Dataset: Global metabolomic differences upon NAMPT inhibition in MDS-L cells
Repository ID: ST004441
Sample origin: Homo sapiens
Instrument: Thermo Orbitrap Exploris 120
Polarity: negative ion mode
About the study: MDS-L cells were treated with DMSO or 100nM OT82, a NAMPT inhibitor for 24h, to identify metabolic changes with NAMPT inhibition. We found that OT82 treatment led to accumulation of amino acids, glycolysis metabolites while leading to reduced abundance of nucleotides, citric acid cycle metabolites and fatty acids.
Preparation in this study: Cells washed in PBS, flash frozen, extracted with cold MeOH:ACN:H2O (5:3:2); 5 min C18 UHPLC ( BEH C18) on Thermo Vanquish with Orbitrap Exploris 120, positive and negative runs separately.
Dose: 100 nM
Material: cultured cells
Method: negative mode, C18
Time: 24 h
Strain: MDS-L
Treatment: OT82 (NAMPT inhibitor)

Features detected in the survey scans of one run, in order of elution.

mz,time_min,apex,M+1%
281.173,2.44,1.8e5,-
673.563,2.44,9.3e4,49
283.228,2.44,8.3e4,-
287.994,2.44,8.0e4,-
297.280,2.44,6.6e4,-
618.485,2.44,5.1e4,-
269.249,2.44,4.0e4,-
183.066,2.44,4.0e4,-
206.960,2.44,3.7e4,-
143.108,2.44,3.6e4,-
160.943,2.44,3.4e4,-
505.375,2.45,2.5e5,27
301.166,2.45,1.5e5,-
607.443,2.45,1.3e5,-
110.976,2.45,9.7e4,-
513.355,2.45,5.8e4,-
66.018,2.45,5.5e4,-
211.134,2.45,4.9e4,-
185.045,2.45,4.8e4,-
623.215,2.45,4.4e4,-
587.239,2.45,3.9e4,-
130.931,2.45,3.6e4,-
264.161,2.45,3.5e4,-
595.371,2.45,3.5e4,-
122.024,2.45,3.5e4,-
197.082,2.45,3.3e4,-
361.187,2.45,1.7e5,-
337.143,2.45,1.2e5,-
535.349,2.45,4.6e4,-
223.798,2.45,4.4e4,-
242.176,2.45,3.9e4,-
162.914,2.45,3.4e4,-
341.196,2.46,7.8e4,-
74.025,2.46,5.0e4,-
221.800,2.46,3.9e4,-
122.025,2.46,3.0e4,-
103.040,2.46,2.7e5,-
68.014,2.46,5.2e4,-
409.262,2.46,4.8e4,-
766.539,2.46,4.3e4,-
321.210,2.46,4.3e4,-
171.832,2.46,4.2e4,-
663.506,2.46,3.4e4,-
145.027,2.46,2.8e4,-
297.244,2.46,4.3e5,17
447.064,2.46,1.4e5,-
627.539,2.46,5.2e4,-
679.546,2.46,4.7e4,-
137.987,2.46,4.5e4,-
392.292,2.46,4.4e4,-
189.077,2.46,4.0e4,-
585.529,2.47,1.6e5,-
443.259,2.47,7.4e4,-
138.860,2.47,6.7e4,-
279.164,2.47,5.6e4,-
114.020,2.47,5.1e4,-
285.244,2.47,3.7e4,-
455.277,2.47,3.4e4,-
426.188,2.47,1.3e5,-
113.024,2.47,4.0e4,-
581.318,2.47,3.5e4,-
570.331,2.47,3.3e4,-
96.020,2.47,2.7e4,-
249.985,2.48,5.5e4,-
701.539,2.48,4.1e4,-
155.071,2.48,3.7e4,-
95.025,2.48,3.3e4,-
135.043,2.48,3.0e4,-
486.273,2.48,2.9e4,-
299.202,2.49,1.8e5,-
369.301,2.49,1.3e5,24
629.497,2.49,1.1e5,54
320.190,2.49,4.7e4,-
616.357,2.49,4.5e4,-
147.019,2.49,3.5e4,-
359.171,2.49,3.2e4,-
233.103,2.49,3.1e4,-
589.469,2.49,2.9e4,-
248.582,2.50,8.1e4,-
117.933,2.50,6.7e4,-
571.326,2.50,2.9e4,-
271.228,2.50,4.0e5,19
489.269,2.50,6.5e4,-
393.313,2.50,5.8e4,-
242.176,2.50,5.6e4,-
601.523,2.50,4.1e4,-
111.045,2.50,3.6e4,-
240.077,2.50,3.6e4,-
550.293,2.50,3.3e4,-
96.009,2.50,3.2e4,-
189.040,2.51,1.0e5,-
135.971,2.51,9.2e4,-
330.292,2.51,5.5e4,-
321.210,2.51,4.7e4,-
507.191,2.51,4.6e4,-
577.432,2.51,4.3e4,-
181.018,2.51,4.1e4,-
341.270,2.51,4.1e4,-
345.155,2.51,3.8e4,-
83.050,2.51,3.7e4,-
315.109,2.51,2.8e4,-
307.189,2.51,2.8e4,-
225.186,2.51,3.8e5,23
555.481,2.51,1.3e5,52
352.207,2.51,7.2e4,-
331.140,2.51,5.1e4,-
671.351,2.51,4.5e4,-
313.078,2.51,4.5e4,-
143.108,2.51,3.5e4,-
229.145,2.51,3.3e4,-
275.114,2.51,3.2e4,-
533.352,2.51,3.5e5,-
513.366,2.51,3.6e4,-
71.014,2.51,3.2e4,-
176.884,2.51,3.0e4,-
118.933,2.52,4.1e5,-
93.021,2.52,1.5e5,-
510.263,2.52,4.6e4,-
779.571,2.52,4.3e4,-
117.020,2.52,4.2e4,-
711.479,2.52,3.7e4,-
633.459,2.52,3.7e4,-
160.912,2.52,3.7e4,-
543.481,2.52,2.1e5,42
68.002,2.52,4.0e4,-
143.021,2.52,3.6e4,-
445.336,2.52,3.6e4,-
289.129,2.52,3.4e4,-
301.217,2.53,3.8e5,22
422.328,2.53,1.0e5,-
194.049,2.53,9.3e4,-
413.327,2.53,4.1e4,-
417.211,2.53,4.0e4,-
115.076,2.53,3.6e4,-
249.985,2.53,3.5e4,-
313.175,2.53,3.1e4,-
145.027,2.53,3.0e4,-
455.267,2.53,5.2e4,-
112.999,2.53,3.0e4,-
118.933,2.54,3.8e5,-
239.060,2.54,3.2e5,-
99.926,2.54,2.1e5,-
223.028,2.54,1.2e5,-
165.041,2.54,7.0e4,-
240.059,2.54,5.0e4,-
212.979,2.54,4.7e4,-
179.035,2.54,4.6e4,-
249.078,2.54,4.4e4,-
631.513,2.54,4.2e4,-
182.989,2.54,3.9e4,-
103.957,2.54,3.3e4,-
136.893,2.54,3.1e4,-
366.221,2.54,3.1e5,-
497.093,2.54,6.6e4,-
317.124,2.54,5.2e4,-
535.349,2.54,4.7e4,-
227.074,2.54,4.1e4,-
74.025,2.54,3.6e4,-
269.249,2.54,3.4e4,-
590.339,2.55,7.6e4,-
405.286,2.55,5.4e4,-
285.134,2.55,3.7e4,-
445.248,2.55,3.5e4,-
307.200,2.55,2.8e4,-
687.578,2.55,4.8e4,-
671.296,2.55,4.8e4,-
720.497,2.55,3.8e4,-
912.568,2.55,3.4e4,-
397.332,2.55,3.4e4,-
249.153,2.55,3.4e4,-
288.779,2.55,3.4e4,-
387.275,2.55,2.9e4,-
138.020,2.55,2.9e4,-
163.040,2.55,7.7e4,-
627.539,2.55,5.1e4,-
383.317,2.56,6.6e4,-
618.484,2.56,6.0e4,-
128.942,2.56,3.7e4,-
243.160,2.56,3.5e4,-
139.007,2.56,2.9e4,-
366.222,2.56,2.3e5,-
211.988,2.56,3.5e4,-
339.291,2.57,1.3e5,-
128.933,2.57,3.9e4,-
83.050,2.57,3.2e4,-
585.360,2.57,2.8e4,-
155.071,2.57,4.4e4,-
75.009,2.57,4.2e4,-
111.009,2.57,3.2e4,-
404.328,2.57,3.0e4,-
122.024,2.57,2.9e4,-
369.267,2.57,2.9e4,-
598.370,2.57,2.7e4,-
325.079,2.58,8.4e4,-
169.051,2.58,4.9e4,-
766.539,2.58,3.8e4,-
431.320,2.58,3.3e4,-
392.292,2.58,3.3e4,-
158.911,2.58,3.0e4,-
417.211,2.58,2.8e4,-
213.077,2.58,8.4e4,-
199.061,2.58,6.4e4,-
289.129,2.58,5.3e4,-
393.313,2.58,4.9e4,-
122.976,2.58,4.1e4,-
317.161,2.58,3.9e4,-
613.381,2.58,3.4e4,-
74.025,2.58,3.2e4,-
343.177,2.58,3.1e4,-
145.027,2.58,2.9e4,-
614.358,2.59,2.7e5,-
201.957,2.59,1.1e5,-
337.236,2.59,6.2e4,-
536.406,2.59,6.1e4,-
507.191,2.59,6.0e4,-
221.800,2.59,5.2e4,-
329.160,2.59,4.3e4,-
143.021,2.59,3.9e4,-
129.976,2.59,3.4e4,-
162.866,2.59,3.3e4,-
213.113,2.59,3.2e4,-
330.292,2.59,4.4e4,-
171.832,2.59,4.4e4,-
137.987,2.59,3.8e4,-
247.082,2.59,3.7e4,-
678.297,2.60,9.8e4,-
156.912,2.60,6.7e4,-
654.462,2.60,4.4e4,-
363.210,2.60,3.6e4,-
657.528,2.60,1.1e5,57
409.236,2.60,9.1e4,-
147.019,2.60,4.9e4,-
269.103,2.60,4.1e4,-
735.506,2.60,4.0e4,-
103.957,2.60,3.4e4,-
615.360,2.60,1.1e5,-
315.145,2.60,4.5e4,-
122.025,2.60,4.4e4,-
228.205,2.60,3.4e4,-
180.957,2.60,3.0e4,-
367.270,2.61,8.9e4,-
273.134,2.61,6.6e4,-
136.991,2.61,4.5e4,-
442.266,2.61,4.3e4,-
79.018,2.61,4.1e4,-
647.306,2.61,4.0e4,-
185.045,2.61,4.0e4,-
189.077,2.61,3.7e4,-
678.451,2.61,3.5e4,-
227.129,2.61,3.4e4,-
160.911,2.61,3.4e4,-
421.148,2.61,3.4e4,-
343.140,2.61,3.2e4,-
249.153,2.61,3.0e4,-
239.202,2.61,1.2e5,-
80.002,2.61,4.3e4,-
731.437,2.61,4.1e4,-
538.377,2.61,3.9e4,-
595.370,2.61,3.9e4,-
185.044,2.61,3.5e4,-
570.331,2.61,3.2e4,-
255.124,2.61,2.9e4,-
285.244,2.62,1.8e5,13
470.286,2.62,4.3e4,-
96.009,2.62,4.0e4,-
241.072,2.62,7.9e4,-
241.996,2.62,4.8e4,-
355.285,2.62,4.5e4,-
266.147,2.62,2.8e4,-
136.893,2.63,3.0e4,-
223.798,2.63,4.6e4,-
83.050,2.63,4.2e4,-
472.258,2.63,3.4e4,-
87.020,2.63,2.9e4,-
327.254,2.64,4.6e4,-
423.331,2.64,3.6e4,-
127.001,2.64,3.9e5,-
408.269,2.64,9.1e4,-
257.139,2.64,5.8e4,-
73.030,2.64,4.6e4,-
113.061,2.64,4.5e4,-
242.221,2.64,3.7e4,-
229.145,2.64,3.5e4,-
100.926,2.64,3.1e4,-
115.921,2.64,2.9e4,-
569.282,2.64,2.7e4,-
701.539,2.64,4.4e4,-
171.030,2.64,3.6e4,-
141.924,2.64,3.3e4,-
329.124,2.64,3.1e4,-
779.571,2.65,4.6e4,-
395.293,2.65,4.5e4,-
71.014,2.65,4.4e4,-
571.326,2.65,3.8e4,-
257.067,2.65,3.4e4,-
223.020,2.65,7.8e4,-
571.513,2.65,6.4e4,-
113.024,2.65,4.1e4,-
283.119,2.65,3.2e4,-
84.009,2.65,2.9e4,-
501.398,2.66,4.2e4,-
182.989,2.66,3.7e4,-
130.957,2.66,3.1e4,-
408.312,2.66,2.9e4,-
789.548,2.66,2.8e4,-
429.213,2.66,7.8e4,-
157.872,2.66,5.1e4,-
487.419,2.66,3.3e4,-
215.129,2.66,3.2e4,-
158.911,2.66,2.9e4,-
114.020,2.67,5.4e4,-
185.045,2.67,5.1e4,-
156.997,2.67,4.9e4,-
215.051,2.67,3.8e4,-
130.931,2.67,3.7e4,-
647.306,2.67,3.3e4,-
171.030,2.67,3.1e4,-
595.371,2.68,3.6e4,-
417.211,2.68,4.1e4,-
68.002,2.68,3.6e4,-
912.569,2.68,3.0e4,-
255.197,2.68,2.9e4,-
126.905,2.69,6.2e4,-
85.004,2.69,4.9e4,-
538.387,2.69,4.3e4,-
180.957,2.69,3.3e4,-
515.282,2.69,3.0e4,-
353.138,2.69,2.8e4,-
633.528,2.69,1.6e5,38
242.176,2.69,3.9e4,-
122.976,2.69,3.9e4,-
542.301,2.69,2.8e4,-
116.964,2.69,2.8e4,-
701.594,2.69,2.0e5,-
635.474,2.69,1.1e5,36
323.190,2.69,9.5e4,-
367.270,2.69,7.3e4,-
315.145,2.69,5.7e4,-
171.832,2.69,5.4e4,-
295.189,2.69,5.1e4,-
271.082,2.69,4.6e4,-
354.204,2.69,4.5e4,-
780.573,2.69,4.3e4,-
731.436,2.69,3.8e4,-
134.047,2.69,3.1e4,-
275.114,2.69,3.0e4,-
343.140,2.69,2.9e4,-
309.205,2.70,2.8e5,18
203.056,2.70,6.2e4,-
147.019,2.70,4.5e4,-
764.523,2.70,4.4e4,-
78.959,2.70,4.0e4,-
95.952,2.70,3.9e4,-
761.560,2.70,3.9e4,-
301.093,2.70,3.9e4,-
247.082,2.70,3.6e4,-
337.106,2.70,3.0e4,-
85.030,2.70,5.6e4,-
513.365,2.70,3.2e4,-
96.009,2.70,3.2e4,-
537.384,2.71,1.9e5,-
429.108,2.71,1.4e5,24
702.597,2.71,1.0e5,29
285.160,2.71,4.5e4,-
433.336,2.71,4.4e4,-
586.532,2.71,4.4e4,-
311.981,2.71,4.2e4,-
345.155,2.71,3.8e4,-
659.544,2.71,7.1e4,-
245.067,2.71,6.6e4,-
760.513,2.71,5.6e4,-
207.012,2.71,4.9e4,-
378.294,2.71,4.3e4,-
240.081,2.71,4.2e4,-
779.517,2.71,3.1e4,-
341.270,2.72,6.5e4,-
179.035,2.72,5.6e4,-
211.134,2.72,2.9e4,-
129.976,2.72,4.8e4,-
146.962,2.73,5.0e4,-
75.009,2.73,4.6e4,-
211.988,2.73,3.2e4,-
335.221,2.73,1.0e5,-
727.610,2.73,7.4e4,-
231.051,2.73,4.8e4,-
121.039,2.73,3.0e4,-
117.021,2.73,3.0e4,-
161.914,2.74,3.5e5,-
583.513,2.74,3.4e5,42
792.576,2.74,6.2e4,-
612.331,2.74,3.9e4,-
661.490,2.74,3.7e4,-
246.106,2.74,3.2e4,-
225.113,2.74,2.9e4,-
199.170,2.74,4.0e4,-
332.174,2.74,3.8e4,-
145.027,2.74,3.5e4,-
834.529,2.74,3.4e4,-
571.326,2.74,3.3e4,-
393.172,2.74,3.2e4,-
